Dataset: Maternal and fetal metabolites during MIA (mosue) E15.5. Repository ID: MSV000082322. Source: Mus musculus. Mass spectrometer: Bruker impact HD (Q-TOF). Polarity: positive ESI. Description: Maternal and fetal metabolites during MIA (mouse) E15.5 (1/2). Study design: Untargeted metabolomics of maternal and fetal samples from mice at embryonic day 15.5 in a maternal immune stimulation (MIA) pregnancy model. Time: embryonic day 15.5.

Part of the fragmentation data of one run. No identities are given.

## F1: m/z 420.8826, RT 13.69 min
80.947/21;
82.944/11;
90.975/14;
158.968/8;
184.973/8;
216.925/100;
217.079/8;
217.925/11;
218.921/11;
219.930/8;
226.952/64;
227.957/13;
252.900/9;
353.911/7;
354.905/10;
379.025/7;
419.088/10;
419.266/9

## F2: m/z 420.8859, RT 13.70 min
80.950/29;
90.977/52;
148.937/13;
158.959/21;
195.118/11;
216.923/62;
218.921/33;
226.877/10;
226.952/100;
250.984/11;
279.222/15;
284.924/13;
286.911/10;
296.878/10;
352.906/13;
353.813/12;
371.279/14;
419.273/13

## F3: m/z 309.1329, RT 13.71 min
82.944/11;
96.924/7;
97.101/11;
106.948/11;
135.009/10;
140.903/19;
142.904/26;
172.917/14;
174.085/6;
184.861/12;
184.896/14;
190.017/10;
196.008/12;
242.918/8;
243.847/5;
254.164/7;
307.162/8;
309.135/100

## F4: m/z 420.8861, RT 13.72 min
80.945/11;
90.977/32;
158.967/30;
216.923/63;
218.866/10;
218.921/21;
226.886/13;
226.949/100;
284.111/15;
284.914/15;
287.964/15;
302.831/13;
312.066/12;
334.817/11;
335.215/12;
352.894/34;
373.994/12;
419.288/10

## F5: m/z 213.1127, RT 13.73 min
114.021/6;
130.086/8;
131.089/7;
171.075/5;
181.834/10;
200.112/6;
213.113/100

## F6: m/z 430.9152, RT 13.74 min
88.979/5;
90.976/13;
148.049/6;
158.964/25;
172.004/5;
173.030/6;
216.920/6;
226.953/100;
227.034/4;
230.117/5;
257.962/6;
266.825/5;
305.933/5;
320.867/6;
362.932/5;
428.308/6;
429.275/6;
429.315/11

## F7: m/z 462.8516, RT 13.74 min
90.977/47;
132.987/8;
158.965/51;
216.919/8;
222.917/9;
226.951/100;
227.959/12;
238.064/8;
257.891/7;
288.036/8;
295.937/8;
297.801/7;
297.868/11;
298.978/9;
308.894/8;
328.708/8;
349.039/8;
392.807/9

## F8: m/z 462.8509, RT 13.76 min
80.947/10;
90.976/54;
140.072/13;
156.983/12;
158.964/36;
206.881/9;
208.896/11;
216.912/16;
226.954/100;
251.015/9;
260.949/9;
298.969/8;
306.827/11;
327.121/14;
337.018/8;
340.987/8;
377.845/11;
394.307/8

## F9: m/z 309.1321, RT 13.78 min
80.933/7;
80.947/7;
82.917/9;
82.946/23;
140.906/10;
149.066/7;
163.031/9;
184.891/15;
190.017/9;
225.072/9;
241.017/11;
242.856/8;
243.944/7;
250.124/8;
262.912/10;
267.065/10;
270.113/7;
309.129/100

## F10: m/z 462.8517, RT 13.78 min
90.958/6;
90.975/12;
132.990/5;
135.003/6;
158.966/18;
176.977/6;
184.889/6;
190.903/9;
200.953/6;
224.042/6;
226.911/5;
226.954/100;
228.952/5;
243.856/8;
255.140/6;
306.897/6;
326.874/8;
375.054/6

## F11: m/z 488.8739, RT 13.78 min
82.945/17;
158.965/27;
170.962/12;
174.954/12;
216.918/54;
217.039/14;
218.920/24;
223.006/12;
226.949/100;
252.950/12;
270.996/18;
317.959/16;
352.895/47;
420.889/15;
423.823/12;
470.981/18;
486.305/12;
487.325/84

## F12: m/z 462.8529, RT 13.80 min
80.949/11;
90.977/40;
158.968/29;
162.997/22;
164.033/10;
170.029/15;
226.952/100;
233.029/10;
265.967/11;
269.035/14;
274.698/11;
294.947/23;
294.996/13;
307.978/15;
391.724/12;
420.978/10;
461.188/10;
461.317/11

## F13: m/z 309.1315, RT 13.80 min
80.933/5;
80.948/17;
90.956/9;
106.951/10;
107.971/7;
124.088/5;
160.091/7;
172.009/7;
248.030/5;
278.116/7;
307.151/5;
307.209/6;
309.130/100

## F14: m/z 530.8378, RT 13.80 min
90.980/10;
147.013/7;
158.964/16;
177.113/6;
195.000/6;
196.864/6;
200.954/6;
223.960/9;
226.952/100;
227.941/6;
228.953/8;
243.953/8;
299.136/8;
304.016/6;
362.933/8;
397.031/7;
397.881/6;
483.026/7

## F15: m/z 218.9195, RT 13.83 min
80.949/5;
82.945/100;
90.976/44;
122.078/16;
174.103/12;
177.113/11;
178.138/12;
178.948/9;
201.116/15;
217.109/14;
218.917/22

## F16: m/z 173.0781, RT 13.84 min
106.951/10;
128.082/9;
132.994/11;
162.999/6;
173.079/100

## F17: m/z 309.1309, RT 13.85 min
80.944/7;
82.941/12;
90.978/13;
107.966/5;
135.007/5;
140.907/15;
143.009/5;
160.162/6;
175.046/5;
175.932/7;
213.110/8;
233.069/5;
242.848/7;
243.861/8;
251.076/7;
262.879/5;
307.310/10;
309.130/100

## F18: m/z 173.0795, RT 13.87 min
132.079/4;
135.053/5;
173.079/100

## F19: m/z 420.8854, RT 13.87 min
80.944/15;
82.939/11;
90.975/19;
101.114/12;
145.936/12;
147.019/10;
149.002/13;
158.965/58;
176.945/11;
191.005/12;
213.101/12;
216.925/90;
218.919/31;
226.952/100;
228.954/10;
252.967/12;
354.022/11;
419.275/22

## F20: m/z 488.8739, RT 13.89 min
77.022/50;
90.977/49;
147.014/12;
148.933/14;
150.936/18;
158.961/14;
216.925/71;
218.916/23;
226.952/100;
275.000/11;
352.894/37;
363.100/14;
364.957/16;
406.965/12;
420.792/20;
420.874/13;
487.320/69;
487.356/23

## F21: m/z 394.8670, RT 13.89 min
90.976/56;
91.107/11;
158.965/66;
159.967/21;
167.919/9;
168.073/9;
169.006/11;
192.962/10;
198.836/9;
214.067/12;
218.925/18;
226.952/100;
256.899/10;
264.103/13;
266.842/10;
309.214/9;
353.984/9;
393.206/13

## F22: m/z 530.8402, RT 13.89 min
80.948/12;
90.977/29;
128.954/8;
158.966/29;
170.970/9;
193.014/9;
216.913/8;
226.953/100;
243.942/7;
265.852/9;
268.960/10;
273.132/7;
298.979/8;
302.175/8;
393.035/11;
399.812/8;
404.938/11;
440.825/8

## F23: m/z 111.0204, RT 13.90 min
79.003/100;
97.089/65

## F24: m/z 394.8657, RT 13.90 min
80.948/18;
120.990/5;
132.988/11;
135.002/7;
158.967/37;
206.892/7;
226.952/100;
254.803/6;
264.849/6;
280.914/5;
286.021/5;
314.980/8;
326.865/8;
334.964/5;
380.141/6;
393.071/8;
393.212/8;
393.312/20

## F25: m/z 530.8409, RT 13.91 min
90.975/19;
158.967/21;
162.999/15;
209.961/8;
226.951/100;
248.839/8;
256.942/11;
267.070/10;
267.120/10;
272.808/8;
282.973/14;
294.926/8;
298.973/16;
362.904/10;
402.024/11;
414.779/7;
424.797/9;
487.983/9

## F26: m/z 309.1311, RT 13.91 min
82.945/17;
90.975/17;
138.910/6;
140.906/22;
155.064/10;
160.102/10;
162.998/8;
178.135/9;
184.895/10;
185.002/9;
239.909/8;
241.106/4;
243.950/14;
249.034/5;
250.973/7;
309.131/100

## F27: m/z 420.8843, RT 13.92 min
80.947/33;
82.944/36;
90.976/41;
148.938/17;
148.980/15;
157.028/12;
158.964/49;
216.924/68;
218.921/33;
226.781/13;
226.951/100;
227.187/12;
254.821/14;
292.950/13;
350.165/12;
352.802/19;
354.901/12;
419.262/23

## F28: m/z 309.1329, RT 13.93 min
80.950/8;
82.945/19;
95.046/3;
168.859/10;
240.897/5;
242.921/6;
267.023/5;
307.274/5;
309.131/100

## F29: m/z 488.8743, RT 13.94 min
80.948/17;
148.931/13;
158.965/36;
170.030/10;
216.923/26;
218.916/16;
226.952/100;
232.986/12;
292.954/11;
334.842/13;
352.790/11;
352.893/43;
420.805/9;
420.884/21;
422.985/9;
442.812/8;
486.361/9;
487.322/49

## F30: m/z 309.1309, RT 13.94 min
80.948/9;
82.944/10;
90.975/8;
106.951/7;
140.906/15;
142.111/7;
168.036/8;
182.893/6;
184.843/7;
214.882/6;
242.915/6;
252.862/7;
290.150/6;
292.042/6;
307.115/7;
307.172/7;
307.269/10;
309.134/100

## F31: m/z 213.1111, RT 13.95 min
96.922/7;
130.084/11;
152.120/10;
171.007/11;
213.114/100

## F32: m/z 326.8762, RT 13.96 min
90.977/100;
91.978/10;
116.971/8;
125.089/9;
136.090/7;
147.013/10;
158.964/100;
161.026/8;
189.124/7;
192.880/6;
243.858/7;
251.913/7;
261.892/28;
263.885/6;
264.889/6;
279.900/15;
281.896/15;
285.900/8

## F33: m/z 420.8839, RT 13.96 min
80.947/9;
87.976/13;
90.976/28;
158.964/32;
162.997/13;
188.955/10;
216.924/66;
218.921/38;
219.921/13;
226.952/100;
280.905/9;
284.911/14;
290.933/11;
352.896/15;
354.785/10;
373.926/13;
385.697/15;
403.125/10

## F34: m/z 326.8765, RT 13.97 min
80.953/7;
90.977/46;
107.965/5;
135.008/6;
158.963/100;
159.969/5;
190.899/10;
197.072/6;
216.930/4;
218.918/8;
224.959/5;
230.970/5;
240.874/4;
243.889/9;
260.113/6;
261.872/5;
279.906/7;
325.105/7

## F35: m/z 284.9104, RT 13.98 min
80.949/65;
82.941/18;
90.976/30;
116.970/13;
119.082/12;
142.998/11;
147.058/18;
148.936/23;
148.985/18;
157.031/15;
158.964/11;
161.022/16;
215.070/13;
216.922/100;
245.879/12;
261.898/16;
262.896/18;
279.899/18

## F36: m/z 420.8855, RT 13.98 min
80.947/11;
82.945/19;
90.976/32;
106.965/6;
158.808/7;
158.964/13;
162.997/7;
184.894/6;
216.923/52;
218.920/11;
226.898/5;
226.952/100;
256.824/6;
321.149/7;
350.815/5;
352.843/5;
352.897/12;
378.895/5

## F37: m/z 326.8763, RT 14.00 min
86.954/10;
90.976/100;
104.011/10;
116.970/8;
158.964/89;
175.964/12;
184.886/9;
190.902/21;
194.869/12;
210.976/11;
216.922/10;
218.917/10;
233.898/13;
243.869/10;
251.916/12;
261.898/25;
263.897/15;
325.179/11

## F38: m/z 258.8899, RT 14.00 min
82.945/7;
90.950/7;
90.977/100;
91.978/11;
107.968/6;
132.984/5;
145.000/8;
148.098/7;
190.031/12;
190.896/7;
191.030/7;
208.888/7;
212.122/9;
216.970/10;
240.150/7;
245.150/5;
257.130/11;
257.169/7

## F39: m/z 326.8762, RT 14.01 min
80.948/13;
90.977/100;
158.936/7;
158.964/56;
165.113/8;
188.024/6;
190.900/19;
191.085/10;
216.916/9;
226.948/7;
232.918/8;
238.881/9;
243.880/9;
246.892/8;
261.893/10;
263.885/17;
294.226/8;
325.170/6

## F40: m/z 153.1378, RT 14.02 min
125.099/4;
153.138/100

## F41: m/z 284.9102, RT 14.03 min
80.946/100;
90.976/22;
144.990/9;
150.070/8;
163.091/9;
178.021/8;
198.861/14;
216.845/7;
216.922/89;
218.917/37;
226.946/13;
245.881/8;
261.897/48;
263.891/19;
268.103/7;
279.906/18;
281.901/10;
283.184/7

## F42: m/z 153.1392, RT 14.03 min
96.043/4;
112.086/4;
124.073/3;
153.139/100

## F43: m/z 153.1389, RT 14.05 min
95.072/2;
112.085/3;
113.045/5;
125.108/4;
153.138/100

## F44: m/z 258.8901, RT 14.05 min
79.919/11;
87.976/10;
90.976/100;
104.010/8;
132.983/7;
138.098/7;
148.020/10;
155.967/6;
161.097/4;
175.088/6;
190.024/6;
214.062/6;
214.997/8;
218.154/5;
230.130/7;
244.159/3;
245.063/5;
257.142/10

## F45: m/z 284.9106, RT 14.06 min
80.935/9;
80.948/42;
82.947/29;
90.977/50;
146.998/11;
150.976/9;
158.960/8;
192.877/12;
216.924/100;
218.916/9;
226.952/10;
230.893/8;
247.010/9;
251.885/8;
251.910/21;
261.896/40;
279.914/34;
283.152/9

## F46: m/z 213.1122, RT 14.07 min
86.068/12;
124.117/9;
130.085/7;
166.101/9;
195.145/11;
213.115/100

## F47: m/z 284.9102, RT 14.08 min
80.931/8;
80.946/52;
82.028/9;
82.945/18;
90.976/8;
151.003/8;
168.040/14;
169.050/9;
216.922/100;
217.928/10;
218.918/9;
220.862/9;
226.955/10;
256.147/8;
261.893/9;
279.909/27;
281.764/8;
283.157/9

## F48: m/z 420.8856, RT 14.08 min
80.948/35;
90.977/40;
91.979/28;
99.117/9;
150.916/9;
165.927/9;
190.904/14;
216.923/99;
218.919/12;
226.953/100;
254.826/9;
258.152/9;
281.075/9;
301.002/9;
304.949/9;
310.790/11;
352.896/22;
353.267/10

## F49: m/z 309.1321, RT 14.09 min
80.949/12;
82.942/6;
138.902/10;
156.007/5;
158.958/8;
190.904/5;
230.103/10;
282.898/8;
307.073/4;
307.167/6;
307.309/5;
309.129/100

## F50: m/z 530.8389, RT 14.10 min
80.949/19;
90.976/24;
124.041/8;
146.910/6;
158.963/37;
182.963/6;
184.878/6;
200.949/9;
208.896/8;
226.952/100;
258.074/5;
291.089/5;
294.858/6;
298.990/6;
338.939/6;
362.925/10;
394.895/13;
526.287/9

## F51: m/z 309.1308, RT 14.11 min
82.944/13;
90.976/12;
107.965/6;
181.946/12;
182.895/12;
197.114/8;
226.948/9;
235.244/8;
240.887/11;
243.940/8;
268.193/11;
307.122/6;
307.147/13;
309.133/100

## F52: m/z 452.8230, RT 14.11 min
80.948/29;
90.976/47;
133.980/8;
158.963/20;
192.939/8;
206.889/9;
216.879/11;
216.922/100;
218.916/55;
226.955/45;
228.957/8;
233.037/11;
279.035/12;
281.097/8;
286.888/9;
293.096/11;
344.785/10;
384.873/13

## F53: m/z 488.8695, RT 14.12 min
80.950/16;
82.944/13;
90.977/37;
107.967/13;
121.100/12;
158.966/22;
162.996/11;
216.923/100;
218.916/15;
226.952/85;
297.041/10;
305.993/15;
323.007/9;
352.899/31;
372.792/11;
420.887/12;
428.341/11;
487.323/51

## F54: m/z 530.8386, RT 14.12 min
90.975/11;
147.013/6;
158.966/49;
162.999/9;
167.007/6;
184.892/7;
212.092/7;
216.920/7;
226.923/6;
226.951/100;
259.049/7;
269.989/6;
291.869/7;
304.107/8;
362.922/16;
528.285/11;
529.278/6;
529.322/7

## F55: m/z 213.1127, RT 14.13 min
131.091/6;
208.945/12;
213.115/100

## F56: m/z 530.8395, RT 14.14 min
90.977/15;
132.989/11;
158.964/25;
162.994/8;
184.900/8;
190.907/6;
196.866/7;
206.891/6;
216.925/10;
226.950/100;
270.885/6;
298.970/7;
362.917/12;
379.916/8;
422.814/6;
462.031/7;
472.315/9;
529.276/6

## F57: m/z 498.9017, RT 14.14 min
80.949/7;
90.977/11;
158.967/39;
162.998/10;
204.985/7;
226.949/100;
227.961/7;
230.983/11;
248.057/6;
285.960/6;
294.943/7;
298.983/9;
320.867/8;
362.915/17;
366.951/7;
439.024/6;
455.949/6;
497.353/6

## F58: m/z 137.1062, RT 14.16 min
117.064/14;
119.058/9;
137.107/100

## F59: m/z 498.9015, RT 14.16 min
80.949/8;
90.976/28;
107.966/11;
123.011/12;
158.964/37;
160.067/8;
162.995/13;
184.884/8;
216.897/10;
216.914/13;
226.953/100;
294.938/18;
298.973/8;
306.897/9;
324.897/8;
360.963/8;
362.925/13;
430.924/15

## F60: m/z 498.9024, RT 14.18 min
80.947/12;
90.975/27;
101.071/8;
157.986/7;
158.964/33;
184.888/14;
206.895/11;
216.926/14;
226.953/100;
262.987/8;
265.022/8;
294.858/9;
294.934/16;
362.926/27;
374.980/9;
430.913/11;
438.199/8;
497.288/7
